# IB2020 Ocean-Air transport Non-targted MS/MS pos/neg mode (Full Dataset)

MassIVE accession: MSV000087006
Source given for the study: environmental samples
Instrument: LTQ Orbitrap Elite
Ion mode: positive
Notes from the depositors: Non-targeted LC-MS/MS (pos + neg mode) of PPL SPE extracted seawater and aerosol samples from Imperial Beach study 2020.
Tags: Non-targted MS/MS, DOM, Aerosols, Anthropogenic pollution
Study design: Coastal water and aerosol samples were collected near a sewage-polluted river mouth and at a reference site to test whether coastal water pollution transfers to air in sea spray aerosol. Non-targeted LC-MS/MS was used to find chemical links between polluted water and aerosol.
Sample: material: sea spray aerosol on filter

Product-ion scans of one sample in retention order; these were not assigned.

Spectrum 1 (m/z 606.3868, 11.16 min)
133.0852	999
89.0593	913
227.1625	865
211.0959	773
85.1008	605
227.1275	577
155.1058	547
179.1069	514
167.1059	501
181.0845	463

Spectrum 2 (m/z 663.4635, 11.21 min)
663.4633	999

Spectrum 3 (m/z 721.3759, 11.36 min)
721.3757	999
601.4255	27
602.4278	10
341.2669	7
89.0597	6

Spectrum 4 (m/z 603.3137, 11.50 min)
603.3134	999
483.3643	36
484.3676	11
523.3557	9

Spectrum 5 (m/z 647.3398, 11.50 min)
647.3397	999
527.3909	32
528.3937	11

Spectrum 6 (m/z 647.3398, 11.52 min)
647.3394	999
527.3900	35
528.3956	10

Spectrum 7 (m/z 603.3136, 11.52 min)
603.3135	999
483.3647	36
484.3676	11
523.3569	10

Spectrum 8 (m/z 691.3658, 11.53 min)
691.3652	999
571.4160	33
572.4184	13

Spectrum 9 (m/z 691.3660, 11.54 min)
691.3666	999
571.4172	29
572.4210	11

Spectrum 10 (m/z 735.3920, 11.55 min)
735.3913	999
615.4428	24
616.4456	12

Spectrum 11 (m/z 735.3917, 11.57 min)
735.3916	999
615.4430	25
616.4454	11

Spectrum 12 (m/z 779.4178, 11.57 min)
779.4171	999
659.4675	20
660.4736	8

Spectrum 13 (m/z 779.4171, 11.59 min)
779.4166	999
659.4656	18

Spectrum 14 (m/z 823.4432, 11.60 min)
823.4421	999
703.4921	25
704.4945	10
437.8556	6

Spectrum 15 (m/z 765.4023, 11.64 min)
765.3950	999
645.4501	31
646.4621	14
341.2682	11
677.4730	8
166.0328	7
274.8320	7
85.0193	7
329.0969	7
602.1782	7

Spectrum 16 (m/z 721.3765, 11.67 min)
721.3676	999
601.4296	29
602.4262	15
341.2654	8
305.9610	7
72.9659	6
675.6880	6
297.2393	6
182.2125	5
111.0508	5

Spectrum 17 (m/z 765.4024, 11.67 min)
765.3955	999
645.4518	22
341.2690	11
646.4499	10
371.6772	9
678.3109	8
358.6830	8
385.2942	7
401.4923	7
263.8100	7

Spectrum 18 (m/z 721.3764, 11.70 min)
721.3677	999
601.4276	30
602.4265	9
341.2652	8
152.8807	6
133.0853	5
542.1575	5

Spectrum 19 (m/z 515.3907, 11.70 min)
515.3887	999
457.4008	14
123.0411	13
395.3101	12

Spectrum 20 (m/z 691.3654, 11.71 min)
691.3657	999
571.4164	27
572.4227	13

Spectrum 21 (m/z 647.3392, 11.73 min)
647.3395	999
527.3898	33
528.3862	7

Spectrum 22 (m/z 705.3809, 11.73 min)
705.3804	999
585.4306	28
586.4302	8
421.2213	8
533.3821	6
594.6970	6

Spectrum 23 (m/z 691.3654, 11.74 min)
691.3660	999
571.4170	29
572.4160	11

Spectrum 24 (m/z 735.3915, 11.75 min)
735.3920	999
615.4429	32
616.4417	10

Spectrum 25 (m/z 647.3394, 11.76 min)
647.3398	999
527.3906	35
528.3907	11

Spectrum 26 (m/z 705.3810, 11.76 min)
705.3810	999
585.4309	34
533.3789	33
517.3833	31
421.2161	29
195.0990	15
211.0948	13
586.4295	10
534.3837	7
422.2282	7

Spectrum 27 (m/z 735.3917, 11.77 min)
735.3923	999
615.4423	23
385.2917	6
616.4449	6

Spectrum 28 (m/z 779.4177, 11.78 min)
779.4169	999
659.4642	23
660.4596	12
68.9867	6
125.8753	6
370.8759	6
94.9443	6
116.0633	6
489.5039	5
415.4194	5

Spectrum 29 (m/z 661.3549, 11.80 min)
661.3545	999
541.4042	34
542.4094	17

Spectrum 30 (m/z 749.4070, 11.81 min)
749.4062	999
629.4568	23
630.4606	18
653.5919	5

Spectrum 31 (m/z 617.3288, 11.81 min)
617.3285	999
497.3793	34
537.3657	12
498.3820	9
581.4280	6
341.2648	6

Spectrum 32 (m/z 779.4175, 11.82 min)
779.4175	999
659.4577	16
407.4791	7
173.1617	7
359.3810	7
455.1551	7
605.2921	7
96.0819	6
521.9056	6
677.3082	6

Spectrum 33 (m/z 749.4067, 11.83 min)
749.4067	999
629.4581	27
630.4593	10
341.2695	5
504.5331	5

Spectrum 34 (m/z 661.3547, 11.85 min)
661.3548	999
541.4064	47
489.3510	17
542.4073	11
341.2663	8
405.2259	6
195.0986	6
73.0990	5

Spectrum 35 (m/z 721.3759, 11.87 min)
601.4267	999
397.2732	616
341.2639	413
602.4222	324
491.9927	237
131.8666	217
304.0677	217
284.0842	212
421.4966	209
616.4978	203

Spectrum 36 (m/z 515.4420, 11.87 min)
515.4449	999
515.3854	167
515.2629	117

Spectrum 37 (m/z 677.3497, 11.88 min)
677.3399	999
557.4036	29
385.2909	12
341.2636	9
92.9693	7
241.1236	7
170.9966	7
444.7713	7
651.8182	6
234.9211	6

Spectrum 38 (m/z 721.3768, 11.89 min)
721.3683	999
601.4249	24
397.2745	20
600.2115	8
341.2662	8
59.0607	8
602.4283	8
364.1577	8
595.3260	7
149.1656	7

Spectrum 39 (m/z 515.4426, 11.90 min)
515.4458	999
455.2387	20
479.3664	6
395.3110	5

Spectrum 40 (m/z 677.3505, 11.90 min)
677.3423	999
557.3991	35
385.2898	11
366.1347	9
268.9740	8
255.1235	7
643.8854	7
203.1864	7
68.0816	6
387.6584	6

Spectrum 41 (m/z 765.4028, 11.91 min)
765.4021	999
645.4453	22
341.2652	12
462.2833	12
359.3141	11
112.9006	11
392.2282	11
332.2441	11
432.2362	11
322.3796	10

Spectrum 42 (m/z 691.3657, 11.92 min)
691.3657	999
571.4164	27
572.4138	8
272.3102	5
602.4540	5

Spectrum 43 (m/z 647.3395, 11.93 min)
535.2954	999
591.3581	923
479.2354	174
527.3880	117
341.2623	73
528.3892	42
197.2229	33
261.0801	32
521.2281	30
488.7060	30

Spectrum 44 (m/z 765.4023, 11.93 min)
765.4016	999
385.2931	21
645.4432	19
471.7244	13
152.0254	13
363.2463	12
94.0575	12
134.8881	12
545.8909	12
94.9352	11

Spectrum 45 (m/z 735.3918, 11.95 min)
735.3832	999
615.4366	21
330.7726	9
223.2834	7
213.8053	7
349.2317	7
137.9875	7
534.0132	7
638.2584	6
410.1039	6

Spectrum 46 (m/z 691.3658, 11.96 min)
691.3651	999
571.4144	30
341.2686	8
65.0174	6
337.9662	6
52.0099	6
528.7277	6
497.0955	6
572.4193	6
525.1339	6

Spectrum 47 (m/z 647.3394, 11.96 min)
647.3326	999
527.3890	34
535.2985	25
591.3535	21
341.2670	13
528.3922	11
130.0381	9
479.2306	9
297.2381	9
269.1671	8

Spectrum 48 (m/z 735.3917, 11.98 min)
735.3906	999
615.4359	14
616.4423	14
281.3242	10
425.2209	10
526.7527	9
551.2757	9
159.8700	7
98.9647	7
117.8790	7

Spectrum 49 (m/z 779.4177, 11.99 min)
779.4143	999
655.1646	20
233.9267	15
416.3545	14
568.1464	14
187.2405	13
55.0017	13
103.0987	13
313.2785	13
478.9580	13

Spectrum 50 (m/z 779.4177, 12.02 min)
779.4156	999
341.2635	26
659.4593	21
687.8800	18
204.8823	16
642.4421	16
580.0157	16
131.0156	16
235.7399	15
476.9944	15

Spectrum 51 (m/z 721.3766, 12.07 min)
397.2688	999
519.3572	915
465.2392	850
601.4227	634
697.6007	368
715.0740	341
219.2558	333
214.0500	324
155.0946	314
566.6890	310

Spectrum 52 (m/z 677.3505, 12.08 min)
677.3412	999
557.3981	21
172.8453	16
341.2664	13
69.9839	12
251.0455	12
168.9383	11
334.0917	11
343.3549	11
402.7459	11

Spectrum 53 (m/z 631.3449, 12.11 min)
631.3431	999
519.2911	38
511.3966	37
371.2758	28
297.2386	17
234.8059	9
595.4520	8
383.6776	7
551.3820	7
341.2654	6

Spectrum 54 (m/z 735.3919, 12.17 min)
735.3922	999
615.4404	37
318.3200	22
512.7745	17
250.2558	16
243.8880	16
477.3709	15
365.2323	15
302.3698	15
90.0566	14

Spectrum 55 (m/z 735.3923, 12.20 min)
735.3903	999
615.4370	33
101.8662	18
549.0587	18
603.0406	18
278.8830	17
130.9055	17
315.2558	17
66.9410	17
113.9791	16

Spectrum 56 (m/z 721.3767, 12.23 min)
721.3667	999
397.2716	84
131.1023	22
441.1894	21
412.2932	21
68.9379	20
350.3723	19
90.0457	19
387.8512	18
485.0062	18

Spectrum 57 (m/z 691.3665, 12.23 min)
518.3920	999
519.3954	738
406.2290	690
405.2215	534
517.3788	451
195.0982	401
571.4110	321
669.7435	301
680.0282	218
116.9367	197

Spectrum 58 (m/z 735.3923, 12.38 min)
735.3846	999
112.8666	46
580.3224	34
559.3333	33
395.7600	32
597.6492	32
112.9488	31
54.0042	31
656.6674	31
432.7421	31

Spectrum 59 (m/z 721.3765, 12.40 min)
397.2725	999
648.5365	235
488.9769	221
539.7248	216
713.3754	213
271.1396	205
278.3298	204
106.8787	200
90.8852	199
141.0893	199

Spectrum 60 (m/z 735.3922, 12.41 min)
612.9144	999
119.0246	967
500.4655	929
300.7408	892
349.9999	866
530.5348	850
287.3184	849
65.0621	845
82.9230	842
183.9369	842

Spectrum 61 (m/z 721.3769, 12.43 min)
397.2732	999
571.2307	233
125.8756	212
370.2714	206
219.0123	198
172.1533	195
563.2763	191
376.9905	187
297.0100	187
128.1399	187

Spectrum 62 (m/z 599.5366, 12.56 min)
599.5414	999
207.1347	138
417.3720	118
249.1832	80
375.3245	48
55.9831	26
130.0824	26
276.8391	25
587.7820	24
197.9832	24

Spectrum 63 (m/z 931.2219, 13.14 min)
931.2205	999
362.2358	90
632.3325	68
258.0548	63
866.2872	62
750.6687	60
98.0998	59
218.1767	58
421.7149	57
331.1593	57

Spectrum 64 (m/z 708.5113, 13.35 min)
551.3269	999
495.2649	888
607.3877	317
439.1999	75
169.1192	54
663.4434	41
68.0713	40
231.9109	38
620.1657	38
356.3043	37

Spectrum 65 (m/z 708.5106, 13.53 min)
495.2643	999
551.3257	867
607.3895	320
439.2015	82
663.4518	68
185.0156	47
194.8297	41
404.1729	41
583.4553	40
226.0343	40

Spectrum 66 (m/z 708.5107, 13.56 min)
495.2646	999
551.3274	981
607.3868	308
534.3191	64
313.1067	49
351.4142	47
424.4333	45
362.0960	43
373.9060	41
508.7714	41

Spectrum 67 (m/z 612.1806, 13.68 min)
357.0667	999
355.0689	632
239.0944	552
91.0569	443
299.0606	399
301.0587	364
356.0693	334
167.0549	310
241.0913	277
420.9921	204

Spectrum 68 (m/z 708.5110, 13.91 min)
495.2649	999
551.3270	947
607.3917	355
439.2015	107
227.2010	65
101.8619	49
129.9637	49
405.4001	47
298.6718	47
412.3698	45

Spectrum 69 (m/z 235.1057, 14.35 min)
235.1060	999
151.0385	500
111.0531	186
131.9741	33
113.9632	19
217.1590	15

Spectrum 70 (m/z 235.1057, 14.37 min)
235.1059	999
151.0385	485
111.0531	174
131.9737	30
113.9638	18
217.0866	16

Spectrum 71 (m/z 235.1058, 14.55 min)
235.1059	999
151.0385	465
111.0531	183
217.1573	22
131.9737	19
217.1214	18
175.0752	15
113.9634	14

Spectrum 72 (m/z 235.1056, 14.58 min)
235.1059	999
151.0385	468
111.0531	157
217.1586	19
217.1212	16

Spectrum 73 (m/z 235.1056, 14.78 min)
235.1059	999
151.0385	502
111.0531	174
131.9743	18
217.1588	17

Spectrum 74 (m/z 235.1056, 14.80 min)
235.1060	999
151.0385	492
111.0532	177
131.9740	23
217.1577	18
189.0905	15

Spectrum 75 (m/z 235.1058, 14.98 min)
235.1059	999
151.0385	486
111.0531	177
217.1590	17
175.0751	16

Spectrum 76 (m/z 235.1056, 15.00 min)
235.1060	999
151.0385	492
111.0531	188
175.1109	16
217.1571	16

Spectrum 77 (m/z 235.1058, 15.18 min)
235.1058	999
151.0383	469
111.0531	172
217.1221	31
189.0907	30
175.0742	27
217.1585	27
217.0855	16
78.0813	15
203.0698	14

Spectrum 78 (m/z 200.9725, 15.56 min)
177.0687	999
173.0954	846
159.1167	625
145.1002	584
173.0591	385
75.9297	384
195.0785	381
91.0135	373
152.0204	361
71.9893	350
